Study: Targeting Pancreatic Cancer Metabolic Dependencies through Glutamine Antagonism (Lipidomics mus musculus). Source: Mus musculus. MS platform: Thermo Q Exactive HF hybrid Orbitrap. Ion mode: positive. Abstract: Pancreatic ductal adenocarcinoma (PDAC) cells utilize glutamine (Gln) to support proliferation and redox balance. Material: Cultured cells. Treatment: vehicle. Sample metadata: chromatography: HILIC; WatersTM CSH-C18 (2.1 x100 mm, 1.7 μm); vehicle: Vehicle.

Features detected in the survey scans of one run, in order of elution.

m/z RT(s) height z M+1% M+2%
674.6084 956 7.0e4 - - -
790.6682 956 2.6e4 - - -
619.5274 958 2.1e5 1 45 -
579.5349 958 1.9e5 1 45 -
631.5667 958 1.3e5 1 52 -
1443.4018 958 1.2e5 - - -
688.5095 958 9.6e4 - - -
1484.4285 958 9.5e4 1 88 -
655.5982 958 7.9e4 - - -
619.5059 958 7.0e4 1 49 -
367.3205 958 6.9e4 - - -
1442.4016 958 6.2e4 - - -
636.5928 958 2.9e4 - - -
356.3349 958 2.2e4 - - -
478.1779 958 1.7e4 - - -
661.5168 959 1.4e5 - - -
730.5204 959 1.2e5 - - -
1226.0859 959 1.1e5 - - -
623.5613 959 1.1e5 - - -
707.6300 959 9.0e4 1 51 -
828.6477 959 2.6e4 - - -
441.2976 959 2.3e4 - - -
405.2457 959 2.0e4 - - -
416.2147 959 1.4e4 - - -
763.5537 961 2.2e5 1 46 16
705.5004 961 2.0e5 1 46 12
806.6213 961 1.9e5 1 57 -
792.6055 961 1.6e5 1 54 17
838.7126 961 1.1e5 - - -
860.6951 961 1.1e5 1 50 -
722.5275 961 1.0e5 1 53 18
572.5613 961 7.1e4 1 38 -
705.6001 961 3.9e4 - - -
636.6293 961 3.5e4 - - -
700.6450 961 2.3e4 - - -
727.5661 962 9.8e4 1 59 -
802.6327 962 5.3e4 - - -
843.7313 962 4.6e4 1 63 -
568.5662 962 4.4e4 1 34 -
1205.3144 962 3.7e4 1 81 -
727.4825 962 3.7e4 - - -
528.4737 962 1.7e4 - - -
638.6085 962 1.6e4 - - -
692.6187 963 4.1e4 - - -
815.5866 963 1.8e4 - - -
432.2803 963 1.4e4 - - -
839.6971 964 1.9e5 - - -
735.7336 964 1.7e5 1 41 -
749.7496 964 1.2e5 1 64 -
1319.2357 964 1.2e5 - - -
686.5843 964 9.6e4 - - -
632.6349 964 8.4e4 - - -
755.5887 964 8.0e4 1 38 -
690.6868 964 6.5e4 - - -
633.6385 964 6.1e4 - - -
537.8790 964 5.7e4 - - -
365.3048 964 3.8e4 - - -
736.7123 964 2.0e4 - - -
774.6368 964 2.0e4 - - -
647.4590 964 1.8e4 - - -
697.5742 964 1.8e4 - - -
729.4972 964 1.5e4 - - -
729.5731 967 5.7e4 - - -
977.3385 967 2.4e4 - - -
470.4204 967 2.4e4 - - -
674.6449 968 7.7e4 - - -
696.6267 968 6.6e4 - - -
828.6845 968 5.0e4 - - -
569.5505 968 4.3e4 1 35 -
591.5333 968 3.8e4 - - -
736.5428 968 3.7e4 1 52 -
506.4038 968 1.7e4 - - -
420.2959 968 1.6e4 - - -
628.5876 968 1.4e4 - - -
829.7158 969 1.4e5 1 52 -
777.5694 969 6.3e4 1 57 -
719.5163 969 5.0e4 1 45 -
851.6979 969 4.6e4 - - -
466.4314 969 1.5e4 - - -
1518.4202 971 1.2e5 - - -
1558.4480 971 7.5e4 1 149 -
878.6978 971 1.6e4 - - -
856.7154 972 8.0e4 1 62 18
650.6098 972 7.1e4 1 56 -
852.6817 972 4.2e4 - - -
826.6661 972 3.5e4 - - -
594.6010 972 1.7e4 - - -
391.3203 972 1.4e4 - - -
597.9367 972 1.4e4 - - -
836.6948 973 1.9e5 1 57 -
814.7131 973 1.7e5 1 54 -
633.5819 973 9.1e4 1 39 -
655.5638 973 8.7e4 1 42 -
691.6350 973 4.9e4 1 45 -
578.6599 973 4.4e4 1 43 -
676.6239 973 3.6e4 - - -
681.5792 973 3.1e4 1 48 -
677.5832 973 3.1e4 - - -
659.5978 973 3.0e4 - - -
545.4566 973 2.0e4 - - -
664.5730 975 1.1e5 1 46 -
595.5664 975 7.5e4 1 47 -
669.5284 975 4.2e4 1 47 -
577.5555 975 3.1e4 - - -
653.6199 975 1.8e4 - - -
680.6193 975 1.8e4 - - -
429.3686 975 1.7e4 - - -
654.6036 976 6.0e4 - - -
617.5484 976 5.1e4 1 42 -
659.5589 976 3.9e4 - - -
612.5933 976 2.3e4 1 40 -
786.6379 977 6.8e4 1 55 -
643.5642 977 1.9e4 - - -
621.5822 977 1.9e4 - - -
646.6114 978 2.2e5 1 50 -
682.6825 978 2.0e5 1 47 -
848.6951 978 5.2e4 - - -
656.5829 978 3.7e4 - - -
1278.3323 978 2.9e4 1 119 -
1319.3600 978 2.7e4 1 127 -
638.6086 978 2.1e4 - - -
835.6003 980 1.1e5 1 62 -
668.6556 980 5.8e4 - - -
898.7261 980 4.4e4 1 63 -
676.6602 980 4.0e4 - - -
662.6450 980 3.8e4 1 51 -
720.6979 980 3.7e4 1 36 -
717.6510 980 2.0e4 - - -
644.6341 980 1.9e4 - - -
685.6307 980 1.9e4 - - -
1390.9753 981 1.1e5 1 93 37
1395.9304 981 8.6e4 1 71 33
788.6535 981 7.3e4 1 63 -
1373.9486 981 4.7e4 1 68 -
1364.9599 981 4.2e4 1 95 -
854.6864 981 3.9e4 - - -
1417.9137 981 3.6e4 1 86 40
575.5035 981 2.8e4 1 33 -
1369.9153 981 2.5e4 1 94 -
547.4724 981 2.2e4 - - -
1348.9361 981 2.1e4 - - -
810.6352 981 1.8e4 - - -
694.6824 982 2.1e5 - - -
658.6113 982 1.8e5 1 47 -
618.6187 982 1.2e5 - - -
872.7106 982 9.5e4 1 64 -
1592.4396 982 8.6e4 - - -
1635.4651 982 5.6e4 - - -
608.5982 982 5.1e4 - - -
722.6087 982 3.6e4 1 58 -
383.3306 982 1.8e4 - - -
865.7133 984 8.2e4 - - -
1416.9912 984 7.2e4 1 75 47
763.6353 984 5.3e4 1 55 -
1421.9462 984 4.5e4 1 75 -
1399.9648 984 2.7e4 1 78 -
629.5484 985 2.9e4 - - -
624.5931 985 1.7e4 - - -
574.4696 985 1.3e4 - - -
1447.9625 986 2.3e4 1 94 -
1443.0070 988 3.6e4 1 90 43
642.6038 989 2.1e5 1 43 -
605.5486 989 1.8e5 1 39 -
647.5590 989 1.5e5 1 37 11
607.5667 989 1.3e5 1 42 -
565.5556 989 1.1e5 1 33 -
694.6349 989 1.1e5 1 45 -
673.5744 989 8.4e4 1 43 -
367.3206 989 5.3e4 1 31 -
683.6299 989 5.1e4 - - -
641.6194 989 4.6e4 - - -
709.6456 989 3.0e4 1 52 -
735.6617 989 2.4e4 - - -
395.3511 989 1.8e4 - - -
591.5713 990 1.8e5 1 42 8
668.6195 990 1.7e5 1 41 10
667.6352 990 1.5e5 1 40 -
1404.9897 990 2.4e4 - - -
716.5411 990 1.8e4 - - -
720.6505 990 1.7e4 - - -
626.6088 992 1.7e5 1 45 9
862.7108 992 1.6e5 1 58 -
840.7290 992 1.5e5 1 50 -
1353.3526 992 4.3e4 1 112 92
1394.3790 992 3.7e4 1 119 78
647.5378 992 1.7e4 - - -
635.5978 993 1.4e5 1 39 -
657.5795 993 1.2e5 1 43 -
698.6426 993 9.5e4 1 45 -
652.6245 993 8.7e4 1 49 -
693.6506 993 6.8e4 1 43 -
600.5931 993 5.2e4 1 46 -
617.5871 993 4.3e4 1 44 -
393.3361 993 2.8e4 - - -
683.5951 993 2.3e4 - - -
678.6400 993 2.0e4 - - -
661.6134 993 1.9e4 - - -
719.6665 993 1.7e4 - - -
676.6606 994 1.2e5 1 50 -
734.7137 994 9.6e4 1 50 -
658.6500 994 3.8e4 1 46 -
684.6141 994 3.6e4 - - -
725.6406 994 1.6e4 - - -
596.5981 996 4.5e4 1 47 -
712.6816 996 1.9e4 - - -
961.3379 997 2.2e5 1 95 80
622.6137 997 2.0e5 1 50 -
680.6666 997 2.0e5 - - -
737.7495 997 1.6e5 - - -
751.7652 997 1.3e5 1 50 -
692.7030 997 9.3e4 1 33 -
1397.9458 997 7.3e4 1 73 -
634.6507 997 7.3e4 1 56 -
858.7311 997 3.7e4 1 74 -
786.7005 997 3.7e4 1 47 -
800.7161 997 3.1e4 1 53 -
842.5799 997 2.9e4 1 56 -
682.6722 997 2.6e4 - - -
1469.0205 997 2.0e4 1 79 -
710.6294 997 2.0e4 - - -
1423.9613 999 1.9e5 1 86 40
757.6489 999 1.4e5 1 51 10
699.5959 999 1.3e5 1 52 -
1401.9796 999 1.0e5 1 96 40
575.5034 999 9.7e4 1 45 -
1392.9907 999 9.6e4 1 89 43
1445.9439 999 8.9e4 1 83 43
1467.9244 999 4.9e4 1 86 -
1375.9645 999 3.3e4 1 105 -
1419.9326 999 3.0e4 1 88 -
721.5776 999 2.5e4 - - -
736.6446 999 2.4e4 1 54 -
777.6719 999 1.6e4 - - -
1445.0219 1000 1.5e5 1 88 42
1449.9775 1000 9.9e4 1 83 40
832.7158 1000 6.4e4 - - -
1427.9959 1000 5.3e4 1 83 40
1471.9597 1000 4.5e4 1 97 55
1493.9411 1000 2.7e4 - - -
707.4625 1001 4.6e4 1 48 -
601.5194 1001 2.9e4 1 57 -
1471.0378 1003 4.7e4 1 87 -
765.5157 1003 1.5e4 - - -
1781.5044 1004 6.1e4 1 97 80
1739.4792 1004 4.6e4 1 144 -
1426.3702 1004 2.9e4 - - -
1467.3969 1004 2.7e4 1 140 -
623.5981 1004 2.0e4 - - -
645.5797 1004 1.7e4 - - -
896.7494 1005 1.8e5 1 71 -
1427.3715 1005 4.3e4 1 115 92
762.6608 1005 2.3e4 1 58 -
803.6874 1005 1.4e4 1 71 -
615.4118 1005 1.4e4 - - -
674.6425 1006 2.3e5 1 40 -
1433.0231 1006 3.9e4 1 98 -
1437.9761 1006 3.0e4 1 87 -
1407.0068 1006 2.2e4 - - -
399.2507 1006 1.5e4 - - -
900.7419 1008 4.0e4 - - -
696.6871 1008 1.8e4 - - -
864.7086 1008 1.7e4 - - -
664.6611 1009 4.5e4 - - -
686.6427 1011 3.0e4 - - -
383.3309 1012 8.0e4 - - -
994.3308 1013 1.6e5 1 92 82
1035.3576 1013 9.5e4 1 103 81
1425.9781 1013 9.3e4 1 95 38
1403.9963 1013 5.6e4 1 78 -
1395.0071 1013 3.4e4 - - -
1469.9410 1013 3.0e4 - - -
788.6769 1013 1.8e4 1 50 -
1451.9932 1015 1.6e5 1 86 42
1421.0227 1015 1.4e5 1 89 41
1473.9749 1015 8.0e4 1 88 40
1430.0119 1015 7.9e4 1 103 51
779.5313 1015 7.8e4 1 49 -
575.5036 1015 6.3e4 - - -
603.5353 1015 6.2e4 1 39 -
1495.9567 1015 4.5e4 1 97 39
1447.9641 1015 4.4e4 1 99 -
722.6663 1015 3.6e4 1 66 -
577.5199 1015 2.8e4 - - -
868.6156 1015 2.3e4 1 69 -
727.6214 1015 2.0e4 - - -
1580.9341 1015 1.7e4 - - -
1473.0536 1016 7.6e4 1 88 -
663.6290 1016 7.6e4 1 45 -
867.6978 1016 6.4e4 1 76 -
826.6715 1016 4.9e4 - - -
680.6556 1016 4.9e4 1 46 -
1478.0089 1016 4.5e4 1 86 -
721.6820 1016 4.5e4 1 51 -
696.6506 1016 3.7e4 1 43 -
395.3516 1016 3.6e4 - - -
1542.4162 1016 3.3e4 1 120 91
1499.9895 1016 2.7e4 1 96 -
1456.0264 1016 2.6e4 - - -
1500.3891 1016 2.5e4 1 138 -
369.3516 1016 2.4e4 - - -
743.4602 1016 1.5e4 - - -
502.3740 1016 1.4e4 - - -
637.6134 1017 1.6e5 1 44 12
659.5953 1017 1.0e5 1 42 -
611.5977 1017 9.0e4 - - -
695.6662 1017 6.9e4 1 42 -
654.6400 1017 5.7e4 1 45 -
633.5798 1017 5.7e4 - - -
619.6025 1017 5.6e4 1 38 -
685.6106 1017 5.1e4 1 49 -
669.6508 1017 2.2e4 - - -
814.6919 1017 2.1e4 1 62 -
701.6056 1017 1.6e4 - - -
882.7341 1019 1.1e5 1 70 -
887.6889 1019 4.9e4 - - -
1483.4513 1019 1.6e4 - - -
628.6243 1020 1.7e4 - - -
738.6611 1021 9.2e4 1 55 -
953.7746 1021 6.6e4 - - -
735.4940 1021 5.8e4 1 55 13
779.6876 1021 5.3e4 1 49 -
712.6457 1021 4.7e4 1 45 -
753.6721 1021 2.4e4 - - -
793.5471 1021 2.3e4 1 65 -
1436.0414 1021 1.4e4 - - -
764.6766 1023 1.6e5 1 49 15
678.6765 1023 1.1e5 1 51 -
805.7033 1023 1.1e5 1 51 17
736.7297 1023 9.5e4 - - -
700.6583 1023 7.3e4 - - -
769.6319 1023 3.0e4 1 50 -
790.6924 1024 1.3e5 1 55 -
831.7192 1024 8.6e4 1 55 17
795.6477 1024 2.6e4 1 57 -
624.6293 1025 3.3e4 1 35 -
1068.3497 1027 7.5e4 1 102 94
1110.3771 1027 5.4e4 1 90 -
1616.4362 1027 2.0e4 1 127 -
1574.4092 1027 1.9e4 1 131 -
1475.0694 1029 9.2e4 1 81 35
1449.0537 1029 8.9e4 1 88 47
989.7843 1029 5.5e4 2 138 -
1480.0247 1029 5.5e4 1 88 60
1454.0086 1029 5.1e4 1 94 -
736.6126 1029 5.0e4 1 48 -
1423.0375 1029 4.1e4 1 80 -
603.5350 1029 4.0e4 - - -
840.7077 1029 3.7e4 1 53 -
1432.0265 1029 3.6e4 - - -
1458.0427 1029 3.0e4 1 93 -
577.5192 1029 2.9e4 - - -
1502.0062 1029 2.8e4 1 78 -
1475.9924 1029 2.7e4 - - -
1497.9711 1029 2.3e4 - - -
741.5681 1029 2.1e4 - - -
881.7353 1029 2.1e4 - - -
1523.9881 1029 1.4e4 - - -
892.7401 1031 1.1e5 1 60 -
866.7236 1031 1.0e5 1 64 -
907.7504 1031 7.9e4 1 56 -
933.7663 1031 7.5e4 1 72 -
367.3360 1031 2.0e4 - - -
897.6962 1031 2.0e4 1 71 -
680.6918 1032 3.6e4 - - -
752.6769 1033 2.1e4 - - -
724.7184 1033 2.1e4 - - -
778.6913 1034 4.0e4 - - -
918.7551 1034 2.3e4 - - -
816.7082 1036 7.0e4 1 65 18
857.7349 1036 5.2e4 1 61 -
959.7829 1036 1.9e4 1 58 -
1690.4560 1036 1.8e4 1 115 110
794.7604 1036 1.6e4 1 49 -
1027.7938 1037 8.3e4 2 85 -
750.6980 1037 6.1e4 1 49 -
755.6531 1037 2.6e4 - - -
1650.4286 1037 2.5e4 1 88 65
791.7243 1037 2.0e4 - - -
868.7394 1040 1.2e5 1 55 -
842.7237 1040 1.1e5 1 63 -
883.7504 1040 8.2e4 1 56 -
909.7664 1040 7.2e4 1 57 28
1143.3693 1040 4.4e4 - - -
804.7081 1040 3.0e4 - - -
873.6951 1040 2.2e4 - - -
847.6787 1040 1.6e4 - - -
356.1524 1040 1.4e4 - - -
724.6818 1041 3.4e4 - - -
698.6663 1041 2.1e4 - - -
947.7818 1041 1.4e4 - - -
944.7707 1041 1.4e4 - - -
880.7180 1042 2.2e5 1 64 -
665.6448 1042 5.1e4 1 47 -
687.6265 1042 2.9e4 - - -
682.6712 1042 2.4e4 - - -
723.6978 1042 2.3e4 - - -
740.6770 1044 1.3e5 1 45 -
779.6623 1044 6.0e4 1 30 -
910.6629 1044 4.7e4 1 73 33
1723.4490 1044 1.6e4 1 127 -
